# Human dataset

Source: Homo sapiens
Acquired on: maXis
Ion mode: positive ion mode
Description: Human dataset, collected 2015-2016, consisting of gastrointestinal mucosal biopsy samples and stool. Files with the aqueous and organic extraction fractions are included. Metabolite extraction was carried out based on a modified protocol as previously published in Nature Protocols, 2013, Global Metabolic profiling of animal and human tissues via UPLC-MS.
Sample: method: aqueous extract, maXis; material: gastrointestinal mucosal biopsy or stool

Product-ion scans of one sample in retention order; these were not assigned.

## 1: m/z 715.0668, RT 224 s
102.0545   21
129.0690   20
129.1011   100
173.0865   27
183.1483   21
198.1257   24
213.0883   26
222.1237   24
226.1185   22
230.1156   37
241.1619   21
243.1272   20
244.1285   28
344.1266   28
386.1812   32
502.2347   21
551.8069   24
586.2515   38

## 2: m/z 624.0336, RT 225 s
129.1029   4
393.9683   3
455.9879   3
475.9940   3
477.9910   4
540.0051   12
558.0175   4
622.0293   100
624.0283   2

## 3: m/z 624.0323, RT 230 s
129.1020   2
393.9717   3
413.9786   2
415.9719   2
455.9862   3
475.9911   4
477.9904   7
540.0064   13
541.0071   2
558.0154   4
622.0283   100
624.0353   2

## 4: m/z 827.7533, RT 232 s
102.0568   9
129.1022   100
211.1421   10
213.0857   18
216.1322   11
217.0796   9
226.1173   31
230.1159   10
240.0978   10
240.1334   25
244.1278   18
258.1078   9
258.1444   10
313.1894   14
344.1274   13
355.1609   17
442.2332   9
770.1370   9

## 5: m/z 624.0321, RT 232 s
393.9691   2
413.9762   2
475.9913   3
477.9904   5
540.0044   11
558.0156   5
622.0285   100
624.0321   3

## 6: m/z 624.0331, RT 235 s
393.9695   3
413.9756   3
415.9724   2
455.9861   3
475.9940   3
477.9880   5
540.0049   13
558.0165   4
622.0289   100
624.0331   3

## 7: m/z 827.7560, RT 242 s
129.1018   100
130.0499   33
184.1089   20
187.0721   24
213.0851   41
216.1312   24
217.0847   19
226.1190   48
244.1303   31
258.1082   19
344.1203   25
355.1741   22
415.1663   20
544.2166   20
574.2606   20
619.3013   23
656.3537   20
793.4427   20

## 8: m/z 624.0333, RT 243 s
393.9711   3
413.9782   3
415.9723   2
455.9861   2
475.9935   5
477.9883   6
540.0061   13
558.0148   5
622.0291   100
624.0305   2

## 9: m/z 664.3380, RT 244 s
129.1010   34
130.0485   12
155.0846   21
175.0778   16
217.0851   13
242.1478   14
305.1326   13
384.2046   17
445.9726   14
504.5612   14
516.3237   15
543.0621   15
572.7548   13
602.0140   16
622.0276   100
623.0362   18
627.3125   15
652.8597   13

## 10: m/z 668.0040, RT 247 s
101.0714   12
104.0545   12
113.0704   12
120.0792   19
155.0878   12
173.1500   12
187.0848   16
195.0819   12
229.1141   15
244.0975   12
344.2245   14
453.4720   12
474.1773   13
587.3013   15
592.7347   14
622.0294   100
623.0261   30
658.4340   12

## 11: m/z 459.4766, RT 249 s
101.0696   19
110.0707   75
120.0819   52
130.0837   18
136.0733   100
162.1016   20
184.1537   15
195.0870   14
207.1270   23
233.1187   17
235.1147   33
237.1210   26
257.1404   36
285.1357   25
370.1790   20
374.2427   14
397.6805   15
441.7065   16

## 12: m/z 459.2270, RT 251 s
110.0714   100
120.0792   52
129.1028   24
136.0757   89
147.1109   27
152.0765   27
192.1019   25
195.0842   21
207.1225   21
212.1235   22
225.0958   25
235.1216   54
237.1248   35
257.1376   18
282.1184   21
285.1321   28
381.1754   18
400.1593   21

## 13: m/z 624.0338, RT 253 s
393.9694   3
413.9778   3
455.9869   3
475.9921   2
477.9882   5
540.0059   11
558.0148   4
622.0285   100
624.0339   2

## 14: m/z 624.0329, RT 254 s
393.9686   3
455.9871   3
475.9925   3
477.9883   5
540.0056   12
558.0162   4
622.0284   100
624.0326   3

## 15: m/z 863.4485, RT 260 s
173.0909   21
173.1292   100
199.1110   17
201.1256   50
212.1003   24
228.1332   20
243.1081   24
259.1003   18
325.1883   24
342.1634   19
373.2086   33
453.2325   32
510.2319   20
589.2969   19
622.0037   18
770.3799   18
781.3983   23
808.6850   18

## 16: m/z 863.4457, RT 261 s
120.0807   23
129.1009   24
171.1130   27
173.0917   25
173.1301   30
183.1493   26
201.1233   100
243.1077   22
258.1144   25
272.1650   27
279.1402   23
325.1601   25
373.2080   60
414.2256   22
453.2420   27
592.3387   27
658.3477   21
718.8034   21

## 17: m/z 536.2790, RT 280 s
104.0524   34
120.0815   84
129.1047   37
147.1148   30
158.0937   26
181.0997   21
206.1007   27
207.1058   25
230.1513   23
233.1642   39
248.1584   29
251.1209   100
252.1242   21
279.1143   29
349.2071   45
414.1853   20
446.2573   86
447.2644   23

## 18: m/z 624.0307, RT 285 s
331.9543   2
393.9691   3
413.9795   2
455.9869   4
475.9928   3
477.9884   6
540.0068   13
541.0078   2
558.0151   6
622.0289   100
624.0299   3

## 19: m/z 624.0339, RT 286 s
393.9699   3
413.9767   2
455.9859   3
475.9934   3
477.9882   6
540.0057   13
541.0066   2
558.0159   5
622.0285   100
624.0321   3

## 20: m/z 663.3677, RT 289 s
111.0731   21
129.0992   18
143.1208   16
201.1248   19
253.0938   19
288.1158   14
393.9663   15
399.2094   16
414.4849   17
437.3607   14
456.2112   16
496.4221   15
502.2703   15
539.7603   14
575.0670   15
602.0239   16
612.0140   15
622.0251   100

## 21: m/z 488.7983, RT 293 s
124.1114   24
129.1024   82
169.1337   100
181.1322   23
183.1489   76
210.1581   16
211.1438   53
217.1356   64
245.1335   20
245.1856   31
254.1475   15
256.1650   23
267.1150   42
292.1638   44
293.1707   19
342.2393   56
373.2198   19
391.2337   28

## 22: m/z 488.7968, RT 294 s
129.1021   74
136.0744   28
169.1330   100
172.1153   20
181.1332   21
183.1493   61
197.1282   22
211.1431   52
217.1356   77
218.1376   15
222.0938   17
245.1317   28
245.1827   22
256.1663   24
267.1151   41
292.1633   31
342.2372   37
391.2330   17

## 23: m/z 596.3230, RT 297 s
104.0527   19
129.1014   21
157.0954   20
167.0827   18
173.1287   26
183.1131   31
185.0924   34
185.1248   13
201.1224   100
211.1090   12
229.1182   32
258.1418   26
280.1684   13
300.1552   12
387.1865   12
404.2470   27
426.2335   17
503.3202   17

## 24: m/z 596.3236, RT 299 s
104.0526   20
129.1018   33
157.0973   24
167.0816   19
173.1277   22
183.1133   38
185.0931   43
201.1232   100
229.1180   25
230.1221   19
258.1433   18
276.1549   28
280.1608   17
300.1537   19
316.1278   16
316.1526   32
404.2458   28
427.1887   24

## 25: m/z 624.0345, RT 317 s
393.9693   3
413.9760   2
455.9870   4
475.9937   4
477.9878   5
540.0059   13
558.0162   5
622.0288   100
624.0334   3

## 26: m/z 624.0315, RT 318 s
393.9700   3
455.9854   2
475.9920   3
477.9887   5
540.0060   12
558.0156   5
622.0287   100
624.0331   2

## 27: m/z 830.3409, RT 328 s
119.0494   23
120.0808   56
129.1017   100
136.0750   35
155.0802   21
159.0945   49
173.1263   35
186.1235   26
198.0836   29
201.1235   31
212.1069   35
229.1133   25
233.1624   21
240.0972   30
242.1881   21
278.1600   22
413.2094   22
755.3557   25

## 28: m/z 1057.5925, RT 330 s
129.1021   63
143.1169   21
173.1285   30
228.1342   21
230.1521   24
284.1270   25
358.1667   37
386.2473   24
416.2342   21
428.8946   18
455.2323   21
513.3029   26
593.3151   100
593.8171   56
594.3174   21
691.3787   35
691.8672   26
696.8541   18

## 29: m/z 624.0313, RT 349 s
393.9685   3
415.9707   2
455.9867   3
475.9918   3
477.9886   6
540.0050   14
558.0163   5
622.0288   100
624.0331   3

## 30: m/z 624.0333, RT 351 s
393.9709   4
415.9712   3
455.9855   3
475.9935   4
477.9890   8
540.0059   14
558.0163   5
622.0285   100
624.0350   3
